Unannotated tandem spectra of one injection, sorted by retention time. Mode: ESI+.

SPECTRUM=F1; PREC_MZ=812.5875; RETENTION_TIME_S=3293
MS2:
184.086[71]
185.031[14]
208.050[30]
448.293[6]
454.351[8]
506.592[8]
605.579[32]
627.717[23]
645.630[14]
714.586[34]
725.637[43]
753.422[100]
769.433[11]
786.872[13]
794.525[20]
//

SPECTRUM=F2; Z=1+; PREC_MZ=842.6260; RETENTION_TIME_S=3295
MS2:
184.027[51]
308.155[17]
402.334[11]
464.393[19]
490.418[28]
509.809[5]
535.672[30]
620.251[20]
651.352[16]
657.625[13]
659.625[18]
701.126[15]
745.735[14]
782.665[26]
783.641[100]
784.734[7]
786.768[14]
824.752[39]
825.671[8]
//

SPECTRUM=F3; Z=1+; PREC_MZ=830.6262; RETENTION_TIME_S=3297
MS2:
184.196[12]
327.376[7]
516.257[4]
520.298[11]
521.579[10]
526.142[5]
531.204[4]
534.283[14]
535.419[9]
546.260[4]
563.007[4]
771.615[100]
816.776[6]
817.731[12]
821.612[6]
//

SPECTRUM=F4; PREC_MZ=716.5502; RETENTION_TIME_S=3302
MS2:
184.047[100]
371.702[4]
476.371[21]
656.550[26]
//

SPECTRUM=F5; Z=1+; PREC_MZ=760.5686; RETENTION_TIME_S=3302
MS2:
184.139[100]
185.094[38]
186.018[14]
480.495[6]
//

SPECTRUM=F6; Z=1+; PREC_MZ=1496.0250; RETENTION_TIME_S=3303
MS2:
364.225[25]
365.291[5]
385.321[15]
386.244[7]
607.611[7]
608.606[6]
704.691[10]
705.630[7]
718.785[6]
730.711[7]
731.701[8]
748.614[100]
749.569[85]
766.627[9]
780.700[5]
792.696[27]
793.732[13]
806.798[8]
970.864[10]
971.791[16]
//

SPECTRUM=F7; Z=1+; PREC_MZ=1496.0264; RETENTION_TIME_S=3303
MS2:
364.294[20]
385.305[16]
607.514[6]
704.679[12]
718.720[6]
730.672[11]
748.527[100]
778.580[5]
792.705[21]
970.748[12]
975.605[4]
//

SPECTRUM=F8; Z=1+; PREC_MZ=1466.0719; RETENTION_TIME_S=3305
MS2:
692.598[88]
693.621[100]
694.552[31]
706.566[16]
707.577[12]
718.620[91]
719.605[85]
720.597[22]
732.669[11]
733.709[14]
734.609[6]
746.594[48]
747.712[62]
748.641[18]
760.709[17]
761.653[7]
772.624[69]
773.608[83]
774.583[42]
786.640[11]
787.664[15]
788.765[6]
929.677[6]
930.694[14]
955.697[7]
956.719[13]
1406.142[13]
1407.234[10]
//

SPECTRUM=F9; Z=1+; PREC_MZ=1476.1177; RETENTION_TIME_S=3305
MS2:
692.569[100]
706.602[10]
716.529[11]
717.589[8]
718.639[85]
732.623[12]
757.633[4]
758.591[66]
759.574[11]
772.643[14]
784.577[92]
798.677[19]
941.689[8]
967.586[12]
1417.203[11]
//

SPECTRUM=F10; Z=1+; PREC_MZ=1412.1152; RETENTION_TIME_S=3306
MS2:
692.652[80]
693.636[84]
694.601[23]
706.666[12]
707.639[14]
718.599[85]
719.633[100]
720.624[29]
732.592[14]
733.628[17]
734.669[4]
875.736[7]
876.753[8]
901.694[7]
902.690[10]
1352.207[9]
1353.219[5]
//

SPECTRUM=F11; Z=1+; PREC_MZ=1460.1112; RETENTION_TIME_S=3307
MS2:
692.604[100]
693.592[95]
694.598[15]
706.669[15]
707.676[12]
717.600[5]
718.631[34]
732.657[5]
741.855[5]
742.628[31]
743.692[4]
756.734[5]
766.589[57]
767.694[84]
768.702[28]
780.615[12]
781.684[20]
876.740[6]
925.854[4]
949.777[6]
950.695[10]
1400.160[8]
1401.163[7]
//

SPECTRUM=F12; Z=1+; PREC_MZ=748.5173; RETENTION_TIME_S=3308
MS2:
364.243[100]
385.264[40]
607.553[5]
730.554[14]
//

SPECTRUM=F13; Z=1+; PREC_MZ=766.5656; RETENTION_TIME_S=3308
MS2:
184.040[100]
526.377[11]
625.577[55]
//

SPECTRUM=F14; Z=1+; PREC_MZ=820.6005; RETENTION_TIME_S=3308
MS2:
184.015[100]
185.022[24]
186.007[11]
//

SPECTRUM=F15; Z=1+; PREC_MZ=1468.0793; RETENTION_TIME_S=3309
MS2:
104.107[5]
124.999[9]
184.071[100]
185.075[16]
186.075[8]
198.982[4]
213.224[4]
271.238[4]
441.287[5]
775.165[4]
904.791[4]
1006.156[6]
1175.769[4]
1263.034[8]
1263.377[4]
1269.151[8]
1297.846[14]
//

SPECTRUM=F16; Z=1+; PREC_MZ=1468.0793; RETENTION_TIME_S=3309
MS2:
692.630[53]
693.586[53]
694.591[70]
695.561[40]
707.905[13]
718.622[52]
719.675[100]
720.605[87]
721.628[50]
722.485[16]
732.727[10]
734.722[28]
735.592[19]
747.684[63]
748.720[49]
749.669[14]
750.625[26]
762.667[12]
763.780[22]
773.615[62]
774.721[59]
775.630[27]
788.764[15]
930.727[12]
931.732[13]
957.677[16]
958.817[17]
1108.501[16]
//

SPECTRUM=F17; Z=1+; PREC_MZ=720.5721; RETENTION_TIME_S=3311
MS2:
184.005[100]
185.013[31]
186.041[11]
//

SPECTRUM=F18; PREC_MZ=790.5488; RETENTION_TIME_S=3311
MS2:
184.027[43]
605.676[56]
730.621[5]
731.545[100]
//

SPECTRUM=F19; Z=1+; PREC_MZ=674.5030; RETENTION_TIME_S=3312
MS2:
226.175[100]
349.048[44]
375.209[43]
435.517[47]
463.067[20]
533.346[47]
540.894[44]
//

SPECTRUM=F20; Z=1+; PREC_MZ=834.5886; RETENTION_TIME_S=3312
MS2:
184.118[100]
495.425[13]
552.401[7]
672.748[6]
747.705[10]
761.754[5]
774.437[17]
775.569[13]
791.603[4]
//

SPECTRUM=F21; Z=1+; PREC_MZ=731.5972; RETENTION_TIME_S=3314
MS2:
184.059[100]
185.033[18]
266.282[19]
267.213[10]
273.104[4]
369.303[5]
464.246[5]
466.510[4]
606.593[9]
607.730[4]
713.572[6]
714.891[7]
//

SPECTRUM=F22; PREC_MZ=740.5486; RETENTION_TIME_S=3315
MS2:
97.100[6]
146.980[100]
184.071[27]
535.501[66]
557.482[30]
681.473[89]
740.545[7]
//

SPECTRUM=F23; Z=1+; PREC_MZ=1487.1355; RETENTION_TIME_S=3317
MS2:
692.584[11]
693.661[12]
694.699[8]
718.615[96]
719.630[74]
720.714[34]
721.749[4]
732.669[17]
733.787[9]
766.661[21]
767.641[41]
768.661[100]
769.651[35]
781.697[8]
782.676[18]
792.777[6]
793.772[15]
794.694[10]
901.724[5]
951.693[11]
1427.180[10]
1428.232[4]
//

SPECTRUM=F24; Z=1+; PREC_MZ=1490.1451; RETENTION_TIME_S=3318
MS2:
717.847[5]
718.649[100]
719.661[8]
720.605[8]
732.650[11]
744.641[5]
746.726[4]
758.527[4]
769.717[7]
770.668[10]
771.704[6]
772.638[73]
773.675[7]
786.776[17]
955.694[12]
1431.237[6]
//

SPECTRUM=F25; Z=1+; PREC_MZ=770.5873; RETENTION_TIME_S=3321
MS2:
184.042[100]
184.998[31]
186.000[14]
386.224[6]
629.516[16]
647.610[7]
727.513[68]
//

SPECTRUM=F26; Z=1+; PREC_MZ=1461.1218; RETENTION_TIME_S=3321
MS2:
692.635[13]
693.622[14]
718.620[100]
719.654[43]
720.650[6]
732.665[13]
733.623[6]
742.620[26]
743.597[32]
744.647[73]
756.676[6]
757.636[5]
758.651[11]
768.644[15]
769.656[22]
901.712[5]
926.723[5]
927.714[6]
1402.251[5]
1403.119[6]
//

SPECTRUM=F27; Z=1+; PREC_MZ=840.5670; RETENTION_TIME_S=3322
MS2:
95.084[4]
97.100[13]
111.116[6]
146.980[58]
184.071[37]
306.004[13]
635.530[19]
655.556[14]
657.512[100]
781.504[85]
//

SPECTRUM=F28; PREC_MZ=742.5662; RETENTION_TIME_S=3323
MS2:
184.013[100]
185.046[12]
602.686[5]
681.572[9]
682.571[32]
683.685[6]
684.524[11]
//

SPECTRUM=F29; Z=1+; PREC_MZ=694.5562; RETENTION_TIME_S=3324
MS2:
184.071[100]
185.074[26]
186.075[12]
//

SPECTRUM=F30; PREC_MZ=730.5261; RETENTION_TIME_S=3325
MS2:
95.084[7]
109.100[5]
121.100[6]
135.115[6]
184.071[100]
251.234[6]
265.249[6]
266.281[14]
589.510[58]
//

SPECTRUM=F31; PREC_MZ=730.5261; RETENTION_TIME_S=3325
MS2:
184.075[16]
213.040[6]
266.329[100]
268.283[27]
269.063[16]
312.366[6]
420.350[33]
449.820[18]
464.372[11]
465.488[7]
489.253[10]
496.414[5]
605.714[15]
606.642[26]
607.499[15]
706.803[8]
712.430[8]
//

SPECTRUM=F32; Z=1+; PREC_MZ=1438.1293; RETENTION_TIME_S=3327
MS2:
718.645[87]
719.632[100]
720.599[20]
732.642[15]
733.639[18]
734.610[4]
901.616[6]
902.689[10]
1378.143[4]
//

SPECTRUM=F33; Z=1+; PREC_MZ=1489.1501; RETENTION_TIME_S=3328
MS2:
718.605[42]
719.604[91]
720.617[65]
721.630[15]
732.637[7]
733.629[14]
734.638[10]
744.722[21]
745.575[13]
768.622[45]
769.613[100]
770.633[79]
771.671[21]
782.683[7]
783.637[14]
784.642[13]
785.740[4]
902.811[9]
952.462[9]
953.747[8]
1429.335[7]
1430.136[9]
//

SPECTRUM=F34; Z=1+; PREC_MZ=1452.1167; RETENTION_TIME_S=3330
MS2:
718.593[100]
732.669[11]
734.619[56]
748.648[11]
917.726[9]
1393.112[5]
//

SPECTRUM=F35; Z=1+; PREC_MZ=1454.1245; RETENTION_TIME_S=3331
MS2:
718.666[97]
719.643[100]
720.641[23]
732.667[11]
733.633[13]
734.639[60]
735.633[58]
736.633[13]
748.707[11]
749.673[17]
917.748[10]
918.734[11]
1394.231[8]
//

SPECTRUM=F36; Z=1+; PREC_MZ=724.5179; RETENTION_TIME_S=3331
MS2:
93.069[9]
95.084[10]
97.064[5]
105.069[9]
107.084[9]
109.100[5]
117.068[6]
119.084[17]
121.100[11]
129.053[13]
131.084[8]
133.100[12]
135.115[5]
145.099[4]
147.115[6]
157.099[6]
161.130[5]
171.115[6]
175.146[5]
203.177[21]
266.281[19]
269.223[10]
361.269[100]
364.257[39]
//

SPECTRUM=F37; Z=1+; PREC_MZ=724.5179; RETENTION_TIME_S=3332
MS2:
361.323[26]
364.237[100]
706.594[19]
//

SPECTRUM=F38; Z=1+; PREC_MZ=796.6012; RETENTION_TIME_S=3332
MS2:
184.025[100]
185.006[26]
185.978[9]
753.563[19]
//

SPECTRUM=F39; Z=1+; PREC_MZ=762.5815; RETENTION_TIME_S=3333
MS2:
184.054[100]
184.986[35]
186.119[6]
464.142[7]
491.078[7]
522.424[16]
639.479[7]
724.894[6]
//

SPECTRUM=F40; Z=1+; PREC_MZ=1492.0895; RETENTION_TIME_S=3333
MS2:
718.619[94]
719.716[100]
720.667[34]
721.666[21]
731.668[19]
732.692[31]
733.657[14]
734.636[76]
744.694[11]
745.716[27]
746.713[28]
747.685[13]
748.748[19]
756.438[22]
757.688[29]
758.658[81]
760.667[28]
761.703[12]
769.719[12]
770.622[16]
771.713[29]
772.676[84]
773.727[53]
774.755[23]
786.670[18]
787.613[21]
943.739[14]
956.698[11]
//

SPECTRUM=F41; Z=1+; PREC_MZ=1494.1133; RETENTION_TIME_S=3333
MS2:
734.650[96]
735.699[6]
748.706[13]
759.786[7]
760.654[100]
761.556[5]
774.659[19]
917.765[6]
943.650[7]
1435.199[6]
//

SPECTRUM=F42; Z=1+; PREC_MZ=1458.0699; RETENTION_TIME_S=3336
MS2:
681.753[10]
690.606[71]
692.702[38]
693.742[5]
706.648[18]
714.594[12]
716.502[14]
720.594[43]
721.822[19]
722.758[9]
730.619[11]
736.674[30]
738.056[9]
738.805[12]
740.731[44]
742.592[48]
756.613[4]
765.923[6]
766.684[50]
768.665[100]
782.808[26]
950.038[12]
1393.354[4]
//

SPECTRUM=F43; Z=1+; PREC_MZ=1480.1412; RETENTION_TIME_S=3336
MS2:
718.592[96]
719.634[100]
720.675[18]
732.664[10]
733.628[12]
734.649[26]
735.625[24]
736.715[5]
744.619[41]
745.634[40]
746.709[10]
748.673[5]
749.674[5]
759.652[5]
760.620[68]
761.626[73]
762.627[14]
774.684[15]
775.644[16]
918.776[5]
943.722[10]
944.668[13]
1420.070[13]
//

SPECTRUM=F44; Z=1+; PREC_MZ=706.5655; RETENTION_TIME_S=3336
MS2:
266.245[100]
267.241[19]
268.213[8]
420.357[12]
421.307[4]
706.566[93]
//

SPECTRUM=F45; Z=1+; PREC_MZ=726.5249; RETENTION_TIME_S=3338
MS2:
91.053[19]
93.069[14]
95.084[16]
105.069[13]
107.084[11]
109.100[8]
117.068[9]
119.084[22]
120.087[10]
121.099[15]
129.053[19]
131.084[10]
133.099[15]
134.103[9]
147.114[10]
157.099[8]
203.176[21]
204.180[15]
266.280[16]
267.284[23]
268.287[9]
270.225[8]
361.269[51]
362.272[100]
363.275[60]
364.257[25]
365.259[33]
366.263[17]
//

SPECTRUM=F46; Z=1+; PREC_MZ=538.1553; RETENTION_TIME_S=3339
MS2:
147.063[6]
149.043[100]
150.042[13]
151.039[26]
167.053[19]
221.081[15]
223.062[14]
225.054[6]
239.091[6]
281.047[68]
282.047[33]
283.044[81]
299.057[84]
300.058[42]
301.055[99]
328.957[9]
341.012[6]
343.011[14]
344.971[13]
345.971[8]
346.969[32]
359.022[7]
360.025[6]
361.021[23]
415.030[12]
416.033[11]
417.029[89]
505.100[5]
//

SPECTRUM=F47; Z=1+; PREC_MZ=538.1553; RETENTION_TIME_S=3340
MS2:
281.036[8]
282.023[4]
283.040[11]
505.107[39]
521.134[100]
//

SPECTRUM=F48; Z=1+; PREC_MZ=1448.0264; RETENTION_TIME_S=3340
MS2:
361.282[7]
364.215[22]
583.530[16]
704.700[85]
705.672[10]
706.587[36]
718.643[27]
720.753[5]
724.725[77]
743.762[5]
744.739[100]
756.577[8]
758.770[13]
828.484[8]
887.679[25]
926.159[6]
927.785[10]
947.142[16]
948.290[6]
1389.355[13]
1391.852[8]
//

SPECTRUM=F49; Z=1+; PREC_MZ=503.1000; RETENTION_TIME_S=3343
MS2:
124.948[8]
147.075[10]
264.198[16]
281.095[100]
415.262[41]
//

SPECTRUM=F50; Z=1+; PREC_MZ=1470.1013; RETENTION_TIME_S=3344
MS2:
707.702[7]
708.666[21]
709.566[6]
734.699[83]
735.690[100]
736.678[21]
748.825[6]
749.796[26]
762.696[14]
764.598[5]
766.694[7]
918.739[9]
946.497[11]
1431.128[13]
//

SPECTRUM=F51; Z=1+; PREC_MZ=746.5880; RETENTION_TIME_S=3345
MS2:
183.982[100]
185.065[18]
186.014[6]
386.318[4]
605.638[5]
703.511[32]
704.577[33]
//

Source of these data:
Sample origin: Homo sapiens
Instrument: LTQ Orbitrap Velos
Study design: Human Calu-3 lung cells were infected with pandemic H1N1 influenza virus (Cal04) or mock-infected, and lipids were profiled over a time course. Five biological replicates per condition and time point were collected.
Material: cultured lung cells, lipid extract
Method: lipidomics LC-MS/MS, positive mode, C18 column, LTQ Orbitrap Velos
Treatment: pandemic H1N1 influenza virus (Cal04)
Extract: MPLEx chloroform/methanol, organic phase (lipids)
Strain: Calu-3
Time: 7 h
Title: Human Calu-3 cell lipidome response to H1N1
